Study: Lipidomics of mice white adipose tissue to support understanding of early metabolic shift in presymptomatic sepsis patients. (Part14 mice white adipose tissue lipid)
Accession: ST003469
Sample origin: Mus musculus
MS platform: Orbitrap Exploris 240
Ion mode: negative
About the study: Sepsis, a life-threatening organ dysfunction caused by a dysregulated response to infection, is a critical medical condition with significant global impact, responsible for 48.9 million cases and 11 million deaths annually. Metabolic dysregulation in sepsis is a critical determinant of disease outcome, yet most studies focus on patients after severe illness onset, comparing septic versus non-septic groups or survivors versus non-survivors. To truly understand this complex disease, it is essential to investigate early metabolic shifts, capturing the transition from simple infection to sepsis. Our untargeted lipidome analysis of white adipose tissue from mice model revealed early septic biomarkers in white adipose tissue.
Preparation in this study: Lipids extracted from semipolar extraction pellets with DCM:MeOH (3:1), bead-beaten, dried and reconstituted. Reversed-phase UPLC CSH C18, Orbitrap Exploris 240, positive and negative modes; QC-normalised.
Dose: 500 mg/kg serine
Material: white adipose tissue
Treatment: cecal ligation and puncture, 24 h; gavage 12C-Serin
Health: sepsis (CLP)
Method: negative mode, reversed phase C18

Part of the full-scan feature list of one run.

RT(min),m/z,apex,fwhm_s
2.41,339.200,2.2e6,3
2.41,460.132,2.2e6,4
2.41,421.226,2.1e6,5
2.41,642.395,2.0e6,3
2.41,297.153,2.0e6,4
2.41,675.442,1.9e6,3
2.41,464.154,1.6e6,5
2.41,379.158,1.3e6,5
2.43,567.088,5.0e6,5
2.43,450.103,4.2e6,5
2.44,389.076,4.9e6,6
2.45,671.099,1.7e7,3
2.45,717.105,9.7e6,3
2.45,445.085,2.3e6,3
2.45,373.045,1.7e6,4
2.93,745.048,5.4e6,8
2.93,754.076,5.1e6,8
2.93,202.079,4.0e6,6
2.93,738.014,3.2e6,8
2.94,725.122,1.9e7,8
2.95,645.130,4.8e6,5
2.96,313.078,6.9e7,4
2.96,655.159,3.3e7,4
2.96,239.060,1.2e7,4
2.96,223.028,6.6e6,4
2.96,297.047,6.4e6,4
2.96,387.097,5.5e6,4
2.96,1272.225,5.1e6,7
2.96,681.156,1.8e6,5
2.96,240.058,1.7e6,4
2.96,298.047,1.4e6,4
2.96,241.056,1.2e6,4
2.97,1308.203,2.7e6,7
2.97,1289.277,1.8e6,6
2.99,739.014,1.4e6,8
3.00,744.047,9.0e6,9
3.00,734.018,7.3e6,8
3.00,746.045,6.9e6,8
3.05,482.166,6.2e6,4
3.05,595.101,5.0e6,4
3.06,492.194,4.0e6,4
3.06,502.223,2.0e6,4
3.06,473.270,1.5e6,4
3.07,416.074,3.3e6,5
3.08,206.973,2.4e6,10
3.08,426.103,1.5e6,4
3.13,518.143,1.9e6,3
3.18,723.595,4.8e7,3
3.18,393.277,3.3e6,3
3.18,421.226,2.2e6,5
3.18,502.223,2.0e6,5
3.18,791.583,1.7e6,3
3.19,722.598,1.1e7,3
3.19,325.184,5.0e6,4
3.19,311.169,4.5e6,4
3.19,281.249,3.0e6,4
3.19,339.200,2.7e6,4
3.19,473.270,2.5e6,6
3.19,297.153,1.9e6,4
3.19,265.148,1.2e6,4
3.20,671.099,4.2e6,5
3.22,641.107,7.6e6,3
3.23,482.166,4.4e6,5
3.23,373.045,2.1e6,5
3.24,518.142,2.3e6,4
3.25,581.140,6.7e6,5
3.26,521.083,2.4e7,4
3.26,611.133,8.5e6,4
3.26,725.125,5.6e6,4
3.26,647.109,4.4e6,3
3.26,657.137,2.8e6,4
3.26,710.050,2.5e6,3
3.26,674.128,1.6e6,3
3.28,535.135,6.2e6,5
3.28,700.020,2.8e6,3
3.28,202.079,2.3e6,5
3.28,681.096,1.4e6,4
3.29,445.084,6.7e7,4
3.29,670.028,1.3e7,4
3.29,651.103,1.1e7,4
3.29,680.057,8.0e6,4
3.29,571.111,5.0e6,4
3.29,659.999,4.4e6,3
3.29,449.079,1.6e6,4
3.35,731.066,1.9e6,3
3.36,717.104,5.0e6,3
3.36,671.099,3.5e6,3
3.36,581.140,3.4e6,3
3.36,641.107,1.2e6,3
3.37,785.092,1.3e6,3
3.46,744.048,1.7e6,3
3.46,734.019,1.3e6,5
3.48,521.083,3.6e7,4
3.48,746.025,1.3e7,4
3.48,611.133,1.0e7,4
3.48,727.098,9.7e6,4
3.48,725.125,9.1e6,5
3.48,735.996,8.6e6,4
3.48,756.054,6.2e6,4
3.48,739.992,4.0e6,4
3.48,647.109,3.7e6,4
3.48,674.128,2.8e6,4
3.48,202.079,2.6e6,4
3.48,657.138,2.3e6,4
3.48,1276.185,2.2e6,3
3.48,567.088,2.1e6,4
3.55,671.099,1.6e6,4
3.55,759.987,1.4e6,3
3.59,681.078,1.5e6,3
3.59,689.974,1.3e6,3
3.74,810.034,7.4e6,10
3.74,809.037,4.1e6,10
3.75,800.142,8.4e6,8
3.76,626.270,1.5e6,4
3.77,313.078,5.5e7,4
3.77,239.060,3.7e7,4
3.77,387.097,2.5e7,4
3.77,223.028,1.4e7,4
3.77,719.149,8.0e6,5
3.77,801.140,7.2e6,7
3.77,202.079,6.8e6,4
3.77,297.047,4.7e6,4
3.77,240.058,4.5e6,4
3.77,241.056,3.9e6,4
3.77,1456.241,2.4e6,5
3.77,224.027,2.1e6,3
3.77,203.087,1.7e6,4
3.77,225.025,1.6e6,4
3.77,1437.315,1.5e6,5
3.78,729.178,1.1e8,4
3.78,799.141,1.3e7,8
3.78,1420.264,3.9e6,5
3.78,755.174,3.4e6,4
3.79,519.103,7.3e6,5
3.79,447.064,1.5e6,4
3.80,828.095,3.7e6,7
3.81,818.065,6.6e6,9
3.81,811.035,3.9e6,10
3.81,812.032,3.3e6,10
3.82,808.037,6.3e6,10
3.83,744.047,1.6e6,4
3.90,774.039,1.7e6,4
3.90,784.068,1.4e6,4
3.90,595.101,1.3e6,5
3.98,206.973,1.7e6,55
3.98,715.126,1.2e6,4
4.06,595.101,1.7e7,5
4.06,444.106,2.0e6,5
4.06,731.066,1.2e6,4
4.14,818.065,2.4e6,5
4.14,223.028,2.1e6,5
4.14,810.034,1.3e6,6
4.14,828.095,1.3e6,4
4.14,808.036,1.2e6,5
4.18,748.052,3.6e6,5
4.18,739.156,3.4e6,4
4.18,758.080,2.7e6,4
4.20,740.020,1.2e6,4
4.27,654.302,1.2e6,5
4.29,818.066,1.3e6,5
4.38,905.113,1.5e6,7
4.38,924.037,1.4e6,7
4.39,905.978,1.2e6,7
4.40,916.007,3.2e6,7
4.40,914.009,2.6e6,7
4.44,743.139,1.1e7,7
4.44,831.113,1.4e6,9
4.45,850.037,2.4e6,9
4.45,860.066,1.7e6,9
4.46,671.099,4.9e6,9
4.47,755.961,3.0e6,5
4.47,727.101,1.4e6,5
4.47,202.079,1.2e6,11
4.48,763.992,7.7e6,5
4.48,755.096,7.4e6,5
4.48,774.021,5.3e6,5
4.48,767.988,3.5e6,5
4.48,753.964,2.2e6,5
4.48,784.049,1.7e6,5
4.51,654.302,6.9e6,5
4.54,564.344,1.6e6,5
4.76,892.084,6.5e6,10
4.76,894.082,6.1e6,10
4.76,883.056,4.3e6,12
4.77,873.159,1.1e7,9
4.77,902.113,3.6e6,8
4.77,904.113,2.4e6,8
4.79,202.079,5.5e6,5
4.79,224.027,4.9e6,5
4.79,829.193,2.8e6,5
4.79,203.087,1.7e6,5
4.80,803.196,1.3e8,5
4.80,239.060,9.7e7,5
4.80,223.028,3.8e7,5
4.80,313.078,1.9e7,5
4.80,240.059,1.3e7,5
4.80,387.097,1.2e7,5
4.80,241.056,1.0e7,5
4.80,793.168,9.3e6,6
4.80,225.025,4.1e6,4
